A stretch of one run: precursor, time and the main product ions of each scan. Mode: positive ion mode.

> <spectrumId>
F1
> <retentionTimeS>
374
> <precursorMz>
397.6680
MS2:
126.0473 ... 26% / 142.0464 ... 37% / 145.0003 ... 21% / 145.1795 ... 26% / 147.1117 ... 28% / 157.0524 ... 100% /
166.0841 ... 23% / 169.0708 ... 41% / 171.0524 ... 51% / 172.8347 ... 23% / 175.0451 ... 44% / 197.0003 ... 42% /
210.9850 ... 22% / 213.0632 ... 19% / 224.0428 ... 21% / 253.0277 ... 61% / 327.2017 ... 90% / 328.1570 ... 30% /
368.1498 ... 37% / 382.0975 ... 39% / 383.0757 ... 39% / 396.1160 ... 20%

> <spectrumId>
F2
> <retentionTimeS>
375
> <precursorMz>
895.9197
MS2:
380.1810 ... 11% / 462.7420 ... 6% / 507.0866 ... 7% / 519.3658 ... 8% / 560.2280 ... 7% / 623.8666 ... 8% /
704.4154 ... 39% / 706.3963 ... 100% / 706.5214 ... 19% / 707.4296 ... 58% / 708.4081 ... 21% / 717.2408 ... 7% /
748.4755 ... 42% / 749.3587 ... 25% / 750.4169 ... 21% / 751.6325 ... 11% / 834.4958 ... 9% / 852.3346 ... 10% /
859.1539 ... 26% / 878.3533 ... 9% / 879.7441 ... 10% / 893.5389 ... 15%

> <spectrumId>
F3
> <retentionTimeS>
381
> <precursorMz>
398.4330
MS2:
126.0765 ... 19% / 128.8966 ... 22% / 135.0488 ... 30% / 141.0524 ... 18% / 142.0527 ... 25% / 157.0794 ... 89% /
185.0533 ... 23% / 211.1467 ... 24% / 253.1342 ... 37% / 281.9266 ... 9% / 309.9584 ... 8% / 324.9594 ... 65% /
327.1780 ... 36% / 342.0847 ... 27% / 343.1154 ... 70% / 361.1223 ... 31% / 380.0449 ... 28% / 380.2540 ... 7% /
381.1503 ... 30% / 382.0221 ... 32% / 395.9912 ... 100% / 396.2022 ... 41%

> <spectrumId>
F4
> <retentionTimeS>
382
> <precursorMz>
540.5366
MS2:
150.0009 ... 2% / 267.8968 ... 1% / 272.0529 ... 2% / 282.8654 ... 1% / 307.9290 ... 1% / 354.0755 ... 1% /
366.1667 ... 2% / 367.1467 ... 2% / 374.0217 ... 1% / 380.1372 ... 10% / 380.3127 ... 1% / 381.0723 ... 3% /
382.1268 ... 1% / 398.2001 ... 2% / 439.1204 ... 3% / 440.1250 ... 100% / 441.1191 ... 21% / 442.1591 ... 7% /
506.4592 ... 1% / 523.1328 ... 1%

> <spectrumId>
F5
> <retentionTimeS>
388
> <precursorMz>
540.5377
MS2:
288.8974 ... 5% / 292.9058 ... 3% / 366.0295 ... 9% / 378.0955 ... 4% / 380.1932 ... 12% / 381.0935 ... 5% /
382.1158 ... 6% / 394.9287 ... 4% / 398.1783 ... 5% / 411.8812 ... 9% / 427.9603 ... 3% / 440.1527 ... 100% /
441.2567 ... 31% / 442.1130 ... 8% / 442.4683 ... 3% / 453.1780 ... 4% / 459.9908 ... 3% / 487.3661 ... 3% /
520.1490 ... 4% / 522.2402 ... 11% / 522.9235 ... 5% / 536.8350 ... 3%

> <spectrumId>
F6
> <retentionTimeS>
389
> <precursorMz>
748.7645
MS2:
302.1195 ... 16% / 315.9290 ... 22% / 319.9401 ... 29% / 396.1780 ... 14% / 558.1927 ... 15% / 589.6163 ... 15% /
597.0220 ... 14% / 601.2299 ... 20% / 602.3436 ... 100% / 603.2377 ... 15% / 603.4291 ... 47% / 604.2745 ... 16% /
636.2314 ... 17% / 655.1249 ... 22% / 688.4406 ... 37% / 689.2811 ... 15% / 718.4907 ... 15% / 728.3206 ... 44% /
729.2784 ... 65% / 730.1927 ... 25% / 731.3384 ... 21% / 747.2405 ... 15%

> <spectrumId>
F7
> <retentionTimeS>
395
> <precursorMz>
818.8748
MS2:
380.0648 ... 3% / 398.1448 ... 8% / 408.2731 ... 3% / 411.0221 ... 3% / 514.2407 ... 3% / 558.2852 ... 6% /
560.2552 ... 4% / 586.3843 ... 5% / 587.4946 ... 3% / 671.3365 ... 2% / 672.3464 ... 4% / 672.6403 ... 3% /
674.3696 ... 27% / 675.2520 ... 6% / 704.4020 ... 100% / 705.4116 ... 42% / 706.3917 ... 27% / 707.3791 ... 7% /
775.5548 ... 4% / 782.2407 ... 3% / 798.8034 ... 2% / 816.4711 ... 3%

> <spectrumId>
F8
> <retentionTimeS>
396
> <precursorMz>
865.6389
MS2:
380.1155 ... 32% / 394.7109 ... 29% / 414.0542 ... 66% / 458.1468 ... 32% / 467.1473 ... 32% / 554.4304 ... 73% /
627.7407 ... 40% / 649.1783 ... 36% / 705.3823 ... 52% / 706.3662 ... 100% / 707.5540 ... 57% / 709.4609 ... 29% /
774.2106 ... 33% / 790.2255 ... 49% / 800.4907 ... 28% / 819.1972 ... 51% / 820.3257 ... 31% / 828.1630 ... 30% /
833.5485 ... 30% / 845.3948 ... 36% / 846.5335 ... 51% / 863.5775 ... 31%

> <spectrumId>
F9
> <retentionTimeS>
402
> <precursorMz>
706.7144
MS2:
366.1101 ... 4% / 373.9605 ... 2% / 380.0968 ... 2% / 381.1226 ... 3% / 398.0873 ... 29% / 398.2543 ... 7% /
399.1049 ... 8% / 400.1158 ... 2% / 415.1466 ... 2% / 475.1779 ... 2% / 532.4596 ... 2% / 541.2404 ... 2% /
543.6782 ... 2% / 554.9902 ... 2% / 560.2712 ... 100% / 561.2864 ... 23% / 562.2756 ... 4% / 562.4293 ... 2% /
648.1123 ... 2% / 649.2723 ... 2% / 688.3657 ... 2% / 704.5814 ... 2%

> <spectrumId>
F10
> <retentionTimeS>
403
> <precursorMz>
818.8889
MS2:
380.2043 ... 16% / 381.4040 ... 3% / 398.2222 ... 12% / 542.3352 ... 3% / 560.3240 ... 4% / 586.3246 ... 12% /
587.2842 ... 3% / 588.3147 ... 3% / 672.4034 ... 3% / 673.4788 ... 4% / 674.3488 ... 42% / 675.3628 ... 17% /
676.3561 ... 6% / 702.4224 ... 3% / 704.4135 ... 100% / 705.3581 ... 34% / 706.3889 ... 46% / 707.3398 ... 15% /
708.4509 ... 6% / 774.4222 ... 10% / 775.5062 ... 3% / 799.2271 ... 4%

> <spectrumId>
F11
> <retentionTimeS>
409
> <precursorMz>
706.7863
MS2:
367.1936 ... 3% / 380.1435 ... 15% / 381.0960 ... 4% / 397.1770 ... 4% / 398.1543 ... 40% / 399.1981 ... 8% /
448.0244 ... 3% / 514.8657 ... 3% / 560.2901 ... 100% / 561.2844 ... 36% / 562.0530 ... 3% / 562.3402 ... 5% /
573.8118 ... 2% / 579.2405 ... 3% / 621.1781 ... 2% / 624.6885 ... 3% / 645.5530 ... 2% / 656.2090 ... 2% /
657.9904 ... 2% / 687.1323 ... 5% / 689.1352 ... 5% / 689.3770 ... 2%

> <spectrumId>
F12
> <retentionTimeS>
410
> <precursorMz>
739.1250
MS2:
292.9600 ... 38% / 388.7727 ... 51% / 397.1159 ... 54% / 411.2432 ... 50% / 412.0448 ... 65% / 429.0647 ... 80% /
431.3366 ... 59% / 463.2092 ... 49% / 519.7729 ... 43% / 558.1161 ... 73% / 562.0603 ... 44% / 567.2407 ... 41% /
590.4176 ... 65% / 591.1740 ... 77% / 651.3967 ... 48% / 684.3349 ... 47% / 693.2364 ... 60% / 719.4917 ... 100% /
720.3260 ... 65% / 721.2758 ... 84% / 721.4560 ... 72% / 722.3258 ... 41%

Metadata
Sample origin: Fungi
MS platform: amaZon X
Preparation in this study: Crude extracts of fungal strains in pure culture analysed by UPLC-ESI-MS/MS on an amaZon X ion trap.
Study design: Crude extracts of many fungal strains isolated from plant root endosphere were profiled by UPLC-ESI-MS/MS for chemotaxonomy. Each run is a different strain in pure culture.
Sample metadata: material: crude extract of pure fungal culture; setting: root endosphere isolate; method: UPLC-ESI-MS/MS, amaZon X
Project: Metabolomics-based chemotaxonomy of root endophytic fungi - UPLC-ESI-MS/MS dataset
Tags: Endophytes, Fungi
Repository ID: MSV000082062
